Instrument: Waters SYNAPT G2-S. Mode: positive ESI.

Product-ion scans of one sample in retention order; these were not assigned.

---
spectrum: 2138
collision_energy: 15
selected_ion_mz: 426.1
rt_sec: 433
mz_values: [76.0,84.0,91.0,142.0,162.0,176.0,196.1,215.0,279.1,280.1]
intensity_values: [354,141,394,109,117,93,133,143,999,190]

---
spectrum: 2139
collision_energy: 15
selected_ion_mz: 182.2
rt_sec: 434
mz_values: [67.1,83.1,117.0,117.1,125.9,128.1,143.9,144.9,152.9,182.2]
intensity_values: [460,261,179,287,382,156,165,287,243,999]

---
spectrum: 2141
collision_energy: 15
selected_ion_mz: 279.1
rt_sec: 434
mz_values: [118.0,148.0,167.2,171.0,173.0,201.0,202.0,202.0,243.0,279.1]
intensity_values: [74,73,127,113,91,999,66,61,73,296]

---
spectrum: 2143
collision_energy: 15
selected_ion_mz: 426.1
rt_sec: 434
mz_values: [76.0,91.0,116.0,142.0,162.0,170.0,176.0,194.1,279.1,280.1]
intensity_values: [498,242,201,198,179,118,198,303,999,166]

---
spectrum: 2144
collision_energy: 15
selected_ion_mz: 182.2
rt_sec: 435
mz_values: [74.4,85.0,100.1,132.4,139.6,144.9,182.2,182.2]
intensity_values: [373,397,165,618,250,232,126,999]

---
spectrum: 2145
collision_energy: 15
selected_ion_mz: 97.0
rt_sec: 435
mz_values: [82.1,86.3]
intensity_values: [999,163]

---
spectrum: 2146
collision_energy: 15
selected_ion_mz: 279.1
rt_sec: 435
mz_values: [113.9,143.1,149.0,171.0,173.0,176.1,200.9,201.0,202.0,279.1]
intensity_values: [107,118,101,161,242,101,134,915,126,999]

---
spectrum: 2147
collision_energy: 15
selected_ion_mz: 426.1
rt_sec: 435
mz_values: [76.0,91.1,116.0,130.0,142.0,142.0,162.0,194.1,222.5,279.1]
intensity_values: [626,271,399,193,205,142,225,362,146,999]

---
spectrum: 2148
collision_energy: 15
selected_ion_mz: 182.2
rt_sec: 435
mz_values: [99.0,100.1,100.3,182.2]
intensity_values: [159,94,170,999]

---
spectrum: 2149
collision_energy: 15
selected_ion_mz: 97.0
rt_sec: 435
mz_values: [79.3]
intensity_values: [999]

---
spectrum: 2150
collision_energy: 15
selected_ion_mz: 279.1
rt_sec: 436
mz_values: [109.1,111.0,133.0,149.0,171.0,176.0,183.0,201.0,202.0,279.1]
intensity_values: [173,185,146,173,122,116,125,999,191,645]

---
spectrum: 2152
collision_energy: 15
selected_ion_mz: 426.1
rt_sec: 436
mz_values: [76.0,91.1,116.0,117.0,142.0,144.0,162.0,194.1,279.1,280.1]
intensity_values: [330,222,308,123,182,112,259,161,999,98]

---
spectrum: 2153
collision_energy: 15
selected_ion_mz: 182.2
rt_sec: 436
mz_values: [81.3,99.0,100.0,100.1,100.4,118.3,125.0,156.1,161.6,182.2]
intensity_values: [405,540,449,837,513,432,540,432,648,999]

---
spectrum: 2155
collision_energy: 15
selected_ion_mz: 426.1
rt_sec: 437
mz_values: [76.0,91.1,116.0,130.0,142.0,162.0,176.0,194.1,279.1,280.1]
intensity_values: [415,280,226,107,103,205,103,520,999,301]

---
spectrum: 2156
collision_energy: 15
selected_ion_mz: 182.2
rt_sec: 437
mz_values: [91.4,98.0,100.1,101.1,117.1,124.9,133.3,154.1,155.1,182.2]
intensity_values: [999,616,666,483,816,350,449,549,316,500]

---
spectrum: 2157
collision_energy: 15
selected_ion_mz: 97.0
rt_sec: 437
mz_values: [86.6]
intensity_values: [999]

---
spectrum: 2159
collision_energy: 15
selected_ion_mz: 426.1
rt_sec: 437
mz_values: [76.0,91.1,116.0,142.0,162.0,176.0,194.1,279.1,280.1,351.1]
intensity_values: [455,531,237,174,447,167,177,999,252,132]

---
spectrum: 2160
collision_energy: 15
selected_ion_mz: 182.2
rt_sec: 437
mz_values: [83.7,101.0,113.7,121.5,123.0,124.9,130.3,142.0,142.1,179.3]
intensity_values: [669,247,266,669,202,339,999,238,275,238]

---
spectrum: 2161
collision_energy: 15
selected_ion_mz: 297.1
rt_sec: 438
mz_values: [76.0,94.9,154.9,171.9,176.0,176.2,195.1,214.9,237.1,281.1]
intensity_values: [796,999,359,437,359,390,515,609,437,718]

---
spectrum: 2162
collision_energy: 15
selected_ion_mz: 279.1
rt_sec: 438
mz_values: [104.9,113.9,129.1,152.1,177.4,183.0,201.0,202.0,262.9,279.1]
intensity_values: [221,90,105,94,86,163,999,114,103,541]

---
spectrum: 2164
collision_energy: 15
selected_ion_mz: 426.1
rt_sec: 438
mz_values: [76.0,84.0,91.1,116.0,142.0,162.0,176.0,194.1,279.1,280.1]
intensity_values: [580,122,329,321,178,106,228,372,999,126]

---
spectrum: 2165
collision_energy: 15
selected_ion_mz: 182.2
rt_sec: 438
mz_values: [83.1,98.0,99.0,101.1,124.9,125.9,182.2]
intensity_values: [261,279,242,267,99,99,999]

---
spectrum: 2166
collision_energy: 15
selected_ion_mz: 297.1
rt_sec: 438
mz_values: [130.1,133.0,136.0,140.9,149.0,152.1,175.0,176.9,189.9,207.4]
intensity_values: [500,999,307,826,307,288,346,442,346,615]

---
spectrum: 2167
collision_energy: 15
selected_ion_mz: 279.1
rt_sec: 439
mz_values: [50.9,116.0,128.1,150.9,154.9,173.0,201.0,202.0,279.1,279.1]
intensity_values: [351,119,132,114,134,194,999,239,235,300]

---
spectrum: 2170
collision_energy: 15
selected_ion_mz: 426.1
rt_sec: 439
mz_values: [76.0,84.0,91.1,116.0,142.0,162.0,176.0,194.1,279.1,280.1]
intensity_values: [590,251,538,324,266,191,174,165,999,182]

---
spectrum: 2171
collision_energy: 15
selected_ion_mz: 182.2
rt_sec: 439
mz_values: [84.1,99.0,99.2,107.1,150.7,173.8,182.2]
intensity_values: [832,523,523,642,333,357,999]

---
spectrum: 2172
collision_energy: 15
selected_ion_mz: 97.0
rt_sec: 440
mz_values: [78.6]
intensity_values: [999]

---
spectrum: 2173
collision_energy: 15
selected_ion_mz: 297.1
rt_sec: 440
mz_values: [135.0,145.9,156.9,169.5,189.4,214.9,239.1,248.1,296.9,297.1]
intensity_values: [131,92,362,733,999,279,105,179,161,83]

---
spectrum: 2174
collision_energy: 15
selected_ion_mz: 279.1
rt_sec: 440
mz_values: [96.2,116.0,154.1,176.0,195.9,201.0,202.0,202.9,211.1,279.1]
intensity_values: [128,443,236,125,123,999,358,126,151,734]

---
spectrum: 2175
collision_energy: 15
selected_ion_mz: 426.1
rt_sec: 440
mz_values: [76.0,91.0,116.0,130.0,142.0,162.0,176.0,194.1,279.1,280.1]
intensity_values: [402,229,337,225,164,196,134,153,999,119]

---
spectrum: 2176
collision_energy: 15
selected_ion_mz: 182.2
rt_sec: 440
mz_values: [77.6,102.0,112.4,152.1,170.1,176.9,182.2,182.2]
intensity_values: [134,179,999,179,165,103,379,200]

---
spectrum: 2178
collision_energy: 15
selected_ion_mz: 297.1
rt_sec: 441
mz_values: [96.9,116.0,125.0,133.0,140.9,145.3,174.1,208.9,277.0]
intensity_values: [999,542,222,247,405,296,185,185,234]

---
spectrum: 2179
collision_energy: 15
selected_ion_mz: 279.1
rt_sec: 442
mz_values: [128.1,172.9,173.0,176.0,177.7,183.0,201.0,201.0,202.0,279.1]
intensity_values: [142,190,191,160,151,247,816,486,142,999]

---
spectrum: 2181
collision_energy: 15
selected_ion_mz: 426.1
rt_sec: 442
mz_values: [67.5,76.0,91.1,98.0,116.0,130.0,170.0,194.1,279.1,280.1]
intensity_values: [246,633,557,183,198,252,170,578,999,560]

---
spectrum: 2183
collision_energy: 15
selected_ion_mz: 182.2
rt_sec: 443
mz_values: [85.0,98.0,140.2,150.0,160.1,172.6,172.9,177.2,182.2]
intensity_values: [534,375,352,999,851,420,386,931,159]

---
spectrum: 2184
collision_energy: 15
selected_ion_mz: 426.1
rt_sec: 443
mz_values: [76.0,84.0,91.1,116.0,130.0,162.0,176.0,194.1,279.1,280.1]
intensity_values: [272,186,195,225,97,277,158,160,999,171]

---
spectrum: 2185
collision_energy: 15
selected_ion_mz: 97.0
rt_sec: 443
mz_values: [89.2]
intensity_values: [999]

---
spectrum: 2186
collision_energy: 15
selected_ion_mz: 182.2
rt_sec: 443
mz_values: [125.1,141.1,143.9,144.1,153.9,182.2]
intensity_values: [399,999,316,316,233,300]

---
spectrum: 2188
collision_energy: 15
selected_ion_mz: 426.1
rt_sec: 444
mz_values: [76.0,91.1,116.0,130.0,142.0,142.8,187.0,194.1,233.3,279.1]
intensity_values: [789,488,434,296,163,220,189,224,298,999]

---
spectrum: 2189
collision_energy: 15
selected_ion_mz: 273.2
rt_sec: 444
mz_values: [63.9,116.4,139.6,165.5,210.2,212.2,221.5,223.2,273.1,273.2]
intensity_values: [118,57,133,77,63,65,70,70,74,999]

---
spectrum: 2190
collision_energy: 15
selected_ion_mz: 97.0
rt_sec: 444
mz_values: [50.3]
intensity_values: [999]

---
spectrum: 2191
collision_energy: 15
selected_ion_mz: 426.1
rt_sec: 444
mz_values: [76.0,91.1,116.0,130.0,142.0,162.0,176.0,233.1,279.1,351.1]
intensity_values: [334,242,283,158,103,235,152,92,999,129]

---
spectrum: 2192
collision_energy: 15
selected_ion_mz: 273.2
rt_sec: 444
mz_values: [105.7,131.9,138.0,150.9,187.9,190.9,221.0,221.2,231.1,273.2]
intensity_values: [43,41,49,56,51,62,56,62,53,999]

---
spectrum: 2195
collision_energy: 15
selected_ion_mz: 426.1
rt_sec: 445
mz_values: [76.0,91.1,112.5,116.0,194.1,245.1,273.2,279.1,280.1,281.1]
intensity_values: [484,295,158,128,166,133,139,999,162,130]

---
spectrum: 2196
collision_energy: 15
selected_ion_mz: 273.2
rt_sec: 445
mz_values: [70.2,74.5,144.9,150.9,160.7,165.5,183.0,212.7,235.2,273.2]
intensity_values: [45,82,69,33,47,52,53,67,30,999]

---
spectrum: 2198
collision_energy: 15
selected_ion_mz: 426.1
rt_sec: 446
mz_values: [76.0,91.1,114.0,116.0,162.0,176.0,194.1,233.0,279.1,280.1]
intensity_values: [374,506,141,354,345,181,312,213,999,266]

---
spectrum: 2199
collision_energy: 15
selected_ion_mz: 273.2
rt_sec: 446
mz_values: [53.1,147.9,150.9,172.9,189.0,194.1,216.0,248.0,266.2,273.2]
intensity_values: [29,49,29,40,40,45,29,29,88,999]

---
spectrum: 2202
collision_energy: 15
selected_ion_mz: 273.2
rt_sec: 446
mz_values: [56.4,59.4,68.9,74.3,86.9,135.1,146.4,152.0,158.3,273.2]
intensity_values: [199,100,134,139,154,312,97,110,214,999]

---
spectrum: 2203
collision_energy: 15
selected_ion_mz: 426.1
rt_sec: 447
mz_values: [76.0,84.0,90.1,91.1,116.0,130.0,142.0,194.1,212.7,279.1]
intensity_values: [875,302,789,519,313,424,385,674,389,999]

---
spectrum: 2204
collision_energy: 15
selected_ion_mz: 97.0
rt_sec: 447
mz_values: [94.3]
intensity_values: [999]

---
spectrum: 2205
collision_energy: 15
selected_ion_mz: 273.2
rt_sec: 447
mz_values: [135.9,146.9,147.9,156.9,163.1,173.9,179.0,238.9,269.8,273.2]
intensity_values: [92,37,33,42,29,37,37,28,30,999]

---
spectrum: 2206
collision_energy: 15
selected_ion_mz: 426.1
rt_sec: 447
mz_values: [59.0,76.0,91.1,115.0,130.0,144.0,233.1,234.1,279.1,317.9]
intensity_values: [197,654,577,164,290,194,147,177,999,233]

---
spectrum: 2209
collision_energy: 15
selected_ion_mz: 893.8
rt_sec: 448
mz_values: [698.3,751.5,790.1,800.1,801.3,838.0,845.3,874.8,879.8,890.6]
intensity_values: [718,697,612,535,651,596,481,999,907,962]

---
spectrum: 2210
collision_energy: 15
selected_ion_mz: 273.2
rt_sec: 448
mz_values: [100.0,170.9,173.9,188.1,202.7,214.9,231.3,242.9,273.2,273.2]
intensity_values: [57,44,54,49,96,72,52,40,999,294]

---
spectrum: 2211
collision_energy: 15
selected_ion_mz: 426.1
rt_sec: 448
mz_values: [76.0,98.9,116.0,162.0,179.0,194.1,215.0,279.1,280.1,403.0]
intensity_values: [349,757,999,359,238,362,272,697,497,276]

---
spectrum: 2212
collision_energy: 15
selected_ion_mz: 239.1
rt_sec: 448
mz_values: [119.1,134.0,134.9,156.9,185.8,211.3]
intensity_values: [513,486,405,485,378,999]

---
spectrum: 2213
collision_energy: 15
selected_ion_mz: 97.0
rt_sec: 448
mz_values: [62.3]
intensity_values: [999]

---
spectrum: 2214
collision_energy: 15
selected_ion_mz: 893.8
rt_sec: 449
mz_values: [699.7,717.4,825.0,848.0,879.0,880.4,891.6,891.7,892.0,893.7]
intensity_values: [651,924,745,793,863,678,999,693,702,772]

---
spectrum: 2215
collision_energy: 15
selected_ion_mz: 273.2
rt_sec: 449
mz_values: [73.0,85.0,100.9,148.9,149.9,155.9,163.8,165.5,273.2]
intensity_values: [46,53,42,40,56,71,105,24,999]

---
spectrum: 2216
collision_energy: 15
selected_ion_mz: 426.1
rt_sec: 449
mz_values: [91.1,98.1,116.0,142.0,143.0,162.0,194.1,243.3,279.1,322.3]
intensity_values: [629,386,757,502,237,215,801,999,739,248]
